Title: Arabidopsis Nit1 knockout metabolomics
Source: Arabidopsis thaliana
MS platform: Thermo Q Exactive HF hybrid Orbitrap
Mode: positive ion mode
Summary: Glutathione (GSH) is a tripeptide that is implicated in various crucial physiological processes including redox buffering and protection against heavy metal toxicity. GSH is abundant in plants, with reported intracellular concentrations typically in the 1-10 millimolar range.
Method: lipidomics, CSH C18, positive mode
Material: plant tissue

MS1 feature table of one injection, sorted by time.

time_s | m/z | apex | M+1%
325 | 158.133 | 5.6e5 | -
325 | 158.379 | 3.7e5 | -
325 | 158.383 | 2.9e5 | -
326 | 783.070 | 3.5e5 | -
326 | 784.545 | 2.5e6 | 59
326 | 788.626 | 1.9e6 | -
326 | 184.074 | 1.2e6 | -
326 | 144.881 | 3.3e5 | -
326 | 190.394 | 3.1e6 | -
326 | 190.399 | 2.0e6 | -
326 | 772.077 | 9.0e5 | -
326 | 190.644 | 7.5e5 | -
326 | 595.528 | 7.4e5 | 56
326 | 760.970 | 5.9e5 | -
326 | 190.650 | 4.6e5 | -
327 | 311.258 | 2.7e6 | -
327 | 577.520 | 2.4e6 | 43
327 | 234.162 | 3.7e5 | -
328 | 337.274 | 2.9e6 | 28
328 | 312.262 | 6.1e5 | -
328 | 193.150 | 5.9e5 | -
328 | 755.567 | 4.9e5 | -
328 | 814.641 | 4.4e5 | 80
329 | 593.515 | 2.9e6 | 41
329 | 800.625 | 1.9e6 | 40
329 | 756.554 | 1.7e6 | 39
329 | 793.523 | 1.3e6 | 38
329 | 193.145 | 9.6e5 | -
329 | 508.546 | 8.8e5 | -
329 | 411.363 | 5.5e5 | -
329 | 193.396 | 5.0e5 | -
329 | 194.384 | 3.7e5 | -
329 | 785.587 | 3.7e5 | -
329 | 214.102 | 1.5e6 | -
329 | 214.074 | 7.4e5 | -
329 | 214.032 | 4.0e5 | -
330 | 1194.820 | 3.4e6 | 69
330 | 578.513 | 3.0e5 | -
330 | 809.085 | 2.9e5 | -
331 | 170.097 | 2.9e5 | -
